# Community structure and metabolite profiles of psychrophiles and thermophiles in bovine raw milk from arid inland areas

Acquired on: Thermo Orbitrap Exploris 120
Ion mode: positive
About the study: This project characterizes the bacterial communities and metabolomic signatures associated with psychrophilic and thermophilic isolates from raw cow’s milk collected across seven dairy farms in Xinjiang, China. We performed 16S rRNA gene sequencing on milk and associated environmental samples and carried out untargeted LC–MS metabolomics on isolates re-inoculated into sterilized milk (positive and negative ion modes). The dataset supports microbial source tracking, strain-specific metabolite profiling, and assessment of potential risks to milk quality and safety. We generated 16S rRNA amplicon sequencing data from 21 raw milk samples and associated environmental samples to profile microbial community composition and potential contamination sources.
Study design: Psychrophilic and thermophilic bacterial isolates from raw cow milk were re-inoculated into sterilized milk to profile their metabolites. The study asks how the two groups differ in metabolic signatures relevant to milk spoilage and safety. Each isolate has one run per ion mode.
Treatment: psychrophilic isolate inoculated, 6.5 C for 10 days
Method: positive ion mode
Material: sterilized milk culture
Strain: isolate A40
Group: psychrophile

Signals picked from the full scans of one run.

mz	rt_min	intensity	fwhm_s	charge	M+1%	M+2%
263.2372	6.27	1.0e5	8	-	-	-
269.1653	6.27	9.2e4	2	-	-	-
256.2277	6.27	8.2e4	3	-	-	-
184.1701	6.27	7.2e4	2	-	-	-
427.3577	6.27	6.8e4	2	-	-	-
235.1696	6.27	6.7e4	9	-	-	-
468.3905	6.27	6.7e4	3	-	-	-
310.1139	6.28	1.2e5	4	-	-	-
811.6698	6.28	1.0e5	2	-	-	-
394.1666	6.28	7.9e4	1	-	-	-
547.1661	6.28	7.2e4	2	-	-	-
935.5096	6.28	7.2e4	3	-	-	-
354.2852	6.28	3.1e5	5	-	-	-
303.3049	6.28	3.0e5	11	-	-	-
254.2484	6.28	1.5e5	10	-	-	-
440.3182	6.28	1.2e5	3	-	-	-
329.0059	6.28	8.3e4	3	-	-	-
725.5146	6.28	7.8e4	3	-	-	-
258.2431	6.28	5.8e4	3	-	-	-
433.3293	6.29	2.8e5	3	-	-	-
113.0963	6.29	2.6e5	3	-	-	-
129.0912	6.29	1.5e5	4	-	-	-
115.0755	6.29	1.3e5	2	-	-	-
280.2642	6.29	3.1e5	4	-	-	-
386.3642	6.29	2.1e5	3	-	-	-
399.8495	6.29	1.7e5	6	-	-	-
392.8434	6.29	1.2e5	7	-	-	-
343.7876	6.29	1.1e5	2	-	-	-
708.3966	6.29	1.0e5	4	-	-	-
293.3002	6.29	1.0e5	5	-	-	-
418.3365	6.29	9.2e4	2	-	-	-
327.0089	6.29	7.7e4	5	-	-	-
704.5222	6.29	7.4e4	2	-	-	-
439.1935	6.29	7.1e4	4	-	-	-
237.6611	6.30	2.0e5	4	-	-	-
217.1478	6.30	1.6e5	9	-	-	-
331.9177	6.30	8.5e4	5	-	-	-
883.5370	6.30	7.3e4	3	-	-	-
221.9943	6.30	6.9e4	3	-	-	-
772.5211	6.30	6.9e4	3	-	-	-
731.5430	6.30	6.2e4	2	-	-	-
391.2457	6.30	3.2e5	3	1	23	-
551.5045	6.30	3.1e5	62	-	-	-
676.6808	6.30	2.3e5	11	-	-	-
320.2570	6.30	1.4e5	3	-	-	-
745.5009	6.30	1.2e5	24	-	-	-
351.2534	6.30	1.1e5	4	-	-	-
179.1070	6.30	1.1e5	3	-	-	-
556.4433	6.30	1.0e5	10	-	-	-
113.0169	6.30	9.3e4	11	-	-	-
129.0661	6.30	6.7e4	4	-	-	-
746.5680	6.30	1.1e5	29	-	-	-
317.2104	6.30	9.2e4	4	-	-	-
835.6664	6.30	9.2e4	6	-	-	-
663.4177	6.30	8.1e4	5	-	-	-
244.1910	6.30	7.0e4	2	-	-	-
385.8356	6.31	1.9e5	13	-	-	-
197.1540	6.31	1.6e5	3	-	-	-
337.2755	6.31	1.1e5	4	-	-	-
379.3688	6.31	7.7e4	5	-	-	-
229.1435	6.31	7.4e4	3	-	-	-
186.9813	6.31	5.1e4	2	-	-	-
340.2854	6.31	8.9e4	3	-	-	-
856.7160	6.31	6.9e4	2	-	-	-
191.1797	6.31	6.3e4	4	-	-	-
564.4632	6.32	2.0e5	3	1	32	-
224.9890	6.32	1.3e5	13	-	-	-
780.5533	6.32	9.9e4	5	-	-	-
273.2541	6.32	7.7e4	1	-	-	-
238.1627	6.32	7.0e4	3	-	-	-
265.2532	6.32	5.4e4	2	-	-	-
335.2199	6.32	5.3e4	3	-	-	-
578.5228	6.32	1.7e5	41	-	-	-
382.3684	6.32	1.6e5	2	-	-	-
237.2218	6.32	1.1e5	5	-	-	-
390.2985	6.32	1.0e5	9	-	-	-
276.1596	6.33	2.2e5	2	-	-	-
439.2124	6.33	1.5e5	5	-	-	-
815.6392	6.33	1.1e5	13	-	-	-
417.2413	6.33	1.0e5	21	-	-	-
411.2175	6.33	8.1e4	4	-	-	-
230.2483	6.33	7.7e4	13	-	-	-
189.0805	6.33	7.7e4	3	-	-	-
235.1696	6.33	5.4e4	3	-	-	-
372.3478	6.34	3.2e5	4	1	26	-
380.3393	6.34	1.8e5	22	-	-	-
602.5229	6.34	1.2e5	28	-	-	-
935.5100	6.34	1.0e5	4	-	-	-
789.6748	6.34	7.5e4	8	-	-	-
427.2110	6.34	7.2e4	3	-	-	-
111.1170	6.34	6.7e4	3	-	-	-
255.2323	6.34	2.6e5	6	-	-	-
529.4627	6.34	1.9e5	29	1	40	-
533.3605	6.34	8.5e4	3	-	-	-
722.4797	6.34	8.1e4	3	-	-	-
663.4915	6.34	7.7e4	6	-	-	-
700.6446	6.34	7.6e4	3	-	-	-
407.3322	6.34	7.1e4	7	-	-	-
565.6487	6.34	6.8e4	3	-	-	-
454.2925	6.34	6.0e4	3	-	-	-
327.0091	6.34	5.9e4	2	-	-	-
430.3894	6.35	1.6e5	2	-	-	-
552.5077	6.35	1.4e5	26	-	-	-
215.1259	6.35	1.2e5	4	-	-	-
193.1591	6.35	6.5e4	2	-	-	-
242.2849	6.35	5.7e4	3	-	-	-
584.4526	6.35	3.4e5	2	1	41	-
394.4046	6.35	2.3e5	3	-	-	-
306.2801	6.35	1.4e5	3	-	-	-
904.5672	6.35	8.6e4	3	-	-	-
750.5392	6.35	7.7e4	3	-	-	-
742.4483	6.35	7.1e4	7	-	-	-
401.3467	6.35	5.6e4	2	-	-	-
281.2480	6.36	8.6e4	10	-	-	-
669.4489	6.36	8.5e4	5	-	-	-
521.1388	6.36	8.2e4	10	-	-	-
600.4741	6.36	5.3e4	3	-	-	-
762.5984	6.36	1.0e5	24	-	-	-
669.1752	6.36	9.4e4	4	-	-	-
283.2635	6.36	8.7e4	6	-	-	-
745.5570	6.36	8.3e4	7	-	-	-
393.2409	6.37	1.6e5	33	-	-	-
191.1434	6.37	1.2e5	4	-	-	-
438.2670	6.37	1.0e5	19	-	-	-
198.1856	6.37	7.6e4	3	-	-	-
816.2812	6.37	3.3e5	2	1	54	-
821.2372	6.37	2.0e5	2	1	58	-
296.3315	6.37	9.1e4	6	-	-	-
342.3743	6.37	9.1e4	6	-	-	-
469.3140	6.37	7.2e4	2	-	-	-
373.2005	6.37	7.0e4	2	-	-	-
330.3370	6.37	6.3e4	2	-	-	-
432.3556	6.37	5.8e4	2	-	-	-
425.3797	6.37	5.3e4	2	-	-	-
437.3746	6.38	3.5e5	3	-	-	-
438.3781	6.38	1.7e5	3	-	-	-
772.5211	6.38	9.4e4	3	-	-	-
947.7821	6.38	7.9e4	3	-	-	-
598.4923	6.38	6.8e4	2	-	-	-
223.1695	6.38	4.7e4	3	-	-	-
313.2741	6.38	1.8e5	24	-	-	-
483.2000	6.38	1.3e5	3	-	-	-
369.3523	6.38	1.2e5	50	-	-	-
468.3125	6.38	8.3e4	2	-	-	-
639.2817	6.38	5.6e4	6	-	-	-
241.1777	6.38	2.0e5	3	-	-	-
343.7877	6.38	1.3e5	5	-	-	-
392.3149	6.38	7.3e4	6	-	-	-
129.1024	6.38	7.2e4	2	-	-	-
113.0347	6.38	4.5e4	2	-	-	-
251.1646	6.39	2.4e5	3	-	-	-
219.1958	6.39	2.1e5	2	-	-	-
137.1075	6.39	7.3e4	2	-	-	-
296.2951	6.39	1.5e5	6	-	-	-
946.7802	6.39	1.3e5	4	-	-	-
766.5605	6.39	1.1e5	15	-	-	-
131.5337	6.39	1.0e5	10	-	-	-
427.2518	6.39	7.7e4	2	-	-	-
350.3424	6.39	7.2e4	7	-	-	-
454.4268	6.39	7.1e4	3	-	-	-
175.1485	6.39	6.4e4	3	-	-	-
383.2044	6.39	6.3e4	1	-	-	-
397.3473	6.40	2.6e5	30	-	-	-
343.2862	6.40	2.2e5	8	-	-	-
421.3413	6.40	1.5e5	5	-	-	-
812.5564	6.40	1.0e5	12	-	-	-
657.6235	6.40	7.3e4	3	-	-	-
244.1911	6.40	6.5e4	2	-	-	-
704.5214	6.40	6.1e4	4	-	-	-
688.4518	6.40	6.0e4	2	-	-	-
908.5383	6.40	5.9e4	4	-	-	-
230.2484	6.40	8.9e4	3	-	-	-
817.5117	6.40	8.7e4	9	-	-	-
219.1382	6.40	7.8e4	2	-	-	-
209.1540	6.40	7.8e4	5	-	-	-
300.2900	6.40	5.9e4	5	-	-	-
546.5129	6.40	5.8e4	2	-	-	-
110.0227	6.40	5.5e4	3	-	-	-
398.3868	6.41	2.1e5	66	-	-	-
192.0844	6.41	1.2e5	4	-	-	-
429.3732	6.41	7.7e4	3	-	-	-
354.3731	6.41	6.0e4	2	-	-	-
340.3935	6.41	2.5e5	4	-	-	-
425.2330	6.41	1.6e5	8	-	-	-
824.6545	6.41	1.3e5	36	-	-	-
392.8434	6.41	1.0e5	10	-	-	-
539.2890	6.41	8.8e4	18	-	-	-
780.5540	6.41	7.4e4	3	-	-	-
338.2781	6.41	7.1e4	2	-	-	-
597.3945	6.41	7.1e4	2	-	-	-
600.4696	6.41	6.8e4	2	-	-	-
327.0090	6.41	6.3e4	3	-	-	-
352.3222	6.41	6.2e4	3	-	-	-
253.2165	6.41	5.9e4	4	-	-	-
407.2227	6.42	1.5e5	9	-	-	-
332.2597	6.42	1.5e5	3	-	-	-
377.3206	6.42	9.6e4	10	-	-	-
701.5036	6.42	9.2e4	3	-	-	-
337.2751	6.42	8.6e4	12	-	-	-
415.2121	6.42	7.5e4	7	-	-	-
